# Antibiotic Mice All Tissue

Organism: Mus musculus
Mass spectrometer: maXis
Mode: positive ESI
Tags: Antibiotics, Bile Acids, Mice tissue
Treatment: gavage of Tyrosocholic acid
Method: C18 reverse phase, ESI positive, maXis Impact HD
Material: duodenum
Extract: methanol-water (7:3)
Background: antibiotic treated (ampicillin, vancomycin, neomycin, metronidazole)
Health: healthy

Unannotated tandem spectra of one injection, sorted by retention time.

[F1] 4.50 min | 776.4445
mz;INTENSITY
337.2494;9
462.2642;100
463.2676;29
464.2647;9
480.2741;68
481.2785;23
482.2750;6
498.2854;65
499.2884;20
500.2863;6
516.2961;38
517.2981;12

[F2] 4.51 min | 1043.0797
mz;INTENSITY
462.2647;57
480.2812;38
481.2797;11
498.2868;59
499.2905;20
500.2870;9
516.3002;50
517.2925;15
518.2934;12
533.3232;34
534.3361;11
538.2704;13
539.2861;8
1031.5842;100
1032.5892;61
1033.5934;49
1034.5870;15
1034.6420;11

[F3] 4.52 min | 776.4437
mz;INTENSITY
337.2501;9
462.2654;100
463.2683;29
464.2679;7
480.2752;62
481.2796;19
482.2766;6
498.2858;55
499.2889;17
500.2864;6
516.2966;31
517.2992;12

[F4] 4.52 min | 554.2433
mz;INTENSITY
116.0745;5
136.0736;6
169.1340;6
173.1325;6
183.1434;11
186.1302;6
203.1174;13
206.1041;6
211.1472;6
215.1316;8
229.1093;9
233.1251;6
337.2455;6
463.2699;6
500.2206;6
536.2333;25
552.2885;7
554.2446;100

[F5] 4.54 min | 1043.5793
mz;INTENSITY
462.2617;38
463.2701;9
480.2773;49
481.2821;11
498.2857;54
499.2807;13
516.2990;68
517.2979;24
518.3151;11
528.3289;9
533.3231;19
534.3234;9
538.2805;26
539.2752;10
1031.5851;100
1032.5850;74
1033.5829;43
1034.5909;13

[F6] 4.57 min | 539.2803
mz;INTENSITY
126.0223;5
148.0039;100
150.0014;9
153.0725;5
319.2431;5
337.2551;8
359.2374;12
377.2440;9
395.2570;14
396.2541;5
413.2624;18
414.2605;9
484.2474;28
485.2539;8
502.2263;9
502.2603;14
520.2681;8
521.2687;11

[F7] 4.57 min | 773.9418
mz;INTENSITY
337.2504;11
462.2648;100
463.2678;28
464.2657;8
480.2747;62
481.2782;17
482.2745;5
498.2852;50
499.2899;16
500.2882;5
516.2952;27
517.3015;8

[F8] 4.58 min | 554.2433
mz;INTENSITY
101.1097;5
120.0774;4
136.0750;5
183.1466;6
197.1347;4
207.0844;4
215.1121;5
215.1466;4
243.1711;7
249.1554;7
279.1249;4
298.1936;4
334.1758;5
375.2280;4
518.2231;6
536.2281;16
537.2424;8
554.2426;100

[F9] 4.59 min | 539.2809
mz;INTENSITY
120.0773;13
148.0017;100
149.9994;6
213.1530;5
337.2490;9
338.2506;5
359.2333;9
395.2501;18
396.2588;5
413.2621;19
414.2705;6
462.2619;6
465.2636;7
484.2435;22
485.2624;6
502.2578;12
503.2446;6
520.2545;5

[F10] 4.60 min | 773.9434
mz;INTENSITY
337.2510;11
462.2647;100
463.2688;29
464.2668;9
480.2752;65
481.2789;18
482.2710;7
498.2868;54
499.2896;16
500.2870;6
516.2980;27
517.3027;8

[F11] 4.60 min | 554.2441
mz;INTENSITY
104.0508;4
120.0823;9
171.1195;4
175.1104;4
180.0785;4
186.0888;7
209.1308;4
236.0692;4
239.1719;4
243.1688;5
251.1446;5
324.2201;5
488.2850;4
518.1998;5
536.2318;11
537.2361;9
538.2241;4
554.2387;100

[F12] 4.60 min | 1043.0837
mz;INTENSITY
462.2646;50
463.2737;18
480.2731;55
481.2742;9
498.2849;90
499.2756;19
516.2196;12
516.2952;61
517.3049;19
518.2988;12
533.3214;32
534.3180;10
538.2827;22
539.2762;13
1031.4948;9
1031.5907;100
1032.5928;56
1033.5933;35

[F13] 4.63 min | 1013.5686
mz;INTENSITY
215.1342;8
289.0631;9
462.2654;72
463.2637;30
464.2607;21
480.1988;8
480.2777;58
481.2788;13
482.2880;12
498.2886;76
499.3005;39
500.2966;27
516.3026;100
517.3000;34
518.2786;10
520.2602;8
538.2681;10
1013.5762;19

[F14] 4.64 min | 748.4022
mz;INTENSITY
120.0802;8
129.1001;8
187.1432;7
200.1339;8
229.1499;13
230.0724;7
237.1144;7
260.1032;11
337.2495;18
431.2271;12
462.2625;100
463.2150;7
463.2706;25
480.2680;17
481.2880;10
498.2856;28
516.2967;16
746.3954;11

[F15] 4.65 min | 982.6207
mz;INTENSITY
319.2420;7
337.2493;15
338.2490;6
462.2654;100
463.2693;27
464.2612;11
480.2742;45
481.2817;19
498.2835;35
499.2931;15
500.2870;6
516.2992;21
517.2913;7

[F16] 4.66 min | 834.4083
mz;INTENSITY
215.1370;32
328.2289;23
337.2339;10
337.2586;16
355.2599;12
413.3088;9
441.3097;15
462.1786;8
462.2645;100
463.2650;34
464.2760;22
473.2464;9
480.2808;24
481.2784;21
489.2585;8
498.2929;15
520.2613;8
538.2811;16

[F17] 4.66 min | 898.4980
mz;INTENSITY
102.0553;10
207.0682;7
229.1463;13
337.2617;7
354.8838;6
462.2662;100
463.2493;12
464.2511;11
480.1980;7
480.2821;41
481.2528;6
481.2878;15
482.2804;10
498.2843;37
499.3082;8
516.2829;11
538.2556;10
896.4941;9

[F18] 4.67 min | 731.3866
mz;INTENSITY
136.0744;4
215.1390;4
219.0763;6
243.1676;5
263.1375;100
264.1400;17
337.2497;8
376.2199;8
462.2646;27
463.2740;6
480.2819;6

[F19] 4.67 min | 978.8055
mz;INTENSITY
260.1591;10
263.1300;10
337.2515;25
338.2500;10
462.2661;100
463.2652;36
464.2692;9
465.2437;10
466.1950;9
471.2539;10
480.2766;81
481.2785;27
498.2864;63
499.2806;28
515.2960;9
516.2988;57
517.3041;15
538.2812;19

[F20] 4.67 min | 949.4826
mz;INTENSITY
147.0789;7
263.1448;7
311.2273;6
337.2513;8
338.2503;8
359.2235;6
448.2997;6
462.2608;100
463.2598;24
464.2639;15
480.2684;70
481.2829;13
498.2805;44
499.2775;7
516.2870;12
538.2768;10
632.3102;8
949.4836;49

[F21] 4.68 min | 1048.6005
mz;INTENSITY
229.1568;8
325.1864;8
337.2482;18
462.2607;100
463.2612;31
464.2603;8
480.2769;47
481.2783;17
482.2801;9
498.2855;48
499.2853;10
516.2969;41
517.2943;10
533.3123;12
538.2813;23
539.2839;9
783.3741;11
1031.6028;14

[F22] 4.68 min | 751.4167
mz;INTENSITY
120.0824;11
129.0995;8
186.0877;7
187.1057;11
201.1185;13
209.0879;9
215.1374;15
229.1536;12
319.2352;8
337.2470;21
342.1977;8
373.1932;8
462.2636;100
463.2675;36
464.2661;13
480.2749;27
498.2858;24
554.2433;7

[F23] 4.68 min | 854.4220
mz;INTENSITY
147.0740;34
229.1535;22
263.1353;82
300.1580;16
319.2306;15
337.2501;22
462.2652;100
463.2664;45
471.2460;39
478.2653;13
480.2750;27
482.2851;14
498.2806;22
520.2672;14
534.2418;12
538.2816;13
648.3251;13
740.4250;17

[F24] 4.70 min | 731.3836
mz;INTENSITY
101.0707;11
120.0831;8
129.1027;8
136.0719;7
215.1356;12
219.0756;11
229.1231;6
244.1207;7
263.1357;100
264.1428;22
277.1539;38
337.2531;8
342.2003;15
343.1877;6
376.2324;7
455.2850;13
462.2638;25
463.2661;8

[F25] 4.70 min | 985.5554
mz;INTENSITY
147.0767;16
337.2518;18
462.1942;9
462.2668;100
463.2731;26
464.2721;14
471.2535;20
480.2092;7
480.2731;73
481.2800;20
498.2812;29
516.2941;14
517.2993;12
520.2582;8
534.3249;11
538.2806;22
584.3366;8
601.2867;8

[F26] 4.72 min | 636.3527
mz;INTENSITY
86.0970;31
120.0819;22
129.1032;49
159.0887;19
166.0855;22
183.1098;22
186.1248;32
200.1371;100
217.1388;33
227.0985;25
228.1334;43
251.1012;21
260.1944;21
285.1559;28
360.1891;20
462.2616;23
486.2886;82
487.2889;20

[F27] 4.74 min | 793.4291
mz;INTENSITY
129.1021;12
199.1783;29
227.1736;86
326.2416;100
327.2437;21
337.2484;18
362.2074;17
425.3092;48
426.3108;16
462.2668;24
463.2625;12
475.2867;12
480.2797;19
489.3029;26
490.3080;12
560.3834;12
588.3656;36
793.4252;24

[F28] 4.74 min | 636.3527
mz;INTENSITY
86.0953;19
129.1023;20
141.0992;10
143.1169;9
155.1145;9
171.1131;14
183.1123;15
200.1380;100
201.0860;7
201.1419;10
227.1004;12
228.1317;33
260.1952;20
263.1340;13
285.1546;9
462.2671;7
486.2890;31
487.2916;10

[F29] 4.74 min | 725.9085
mz;INTENSITY
120.0771;16
147.0742;9
159.0870;10
187.1067;14
201.1194;15
215.1364;100
217.0806;10
217.1192;18
229.1553;13
231.1666;32
265.1517;10
270.1396;9
419.2502;16
462.2639;26
480.2740;19
592.7653;11
601.8283;10
651.3571;13

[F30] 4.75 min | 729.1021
mz;INTENSITY
126.0208;11
129.1028;10
136.0753;13
143.1171;18
201.1223;21
215.1378;100
216.1423;12
231.0946;20
235.1007;13
254.1510;12
260.1445;9
272.1595;12
385.2421;12
462.2606;24
463.2644;15
473.2794;11
480.2702;16
651.3390;10
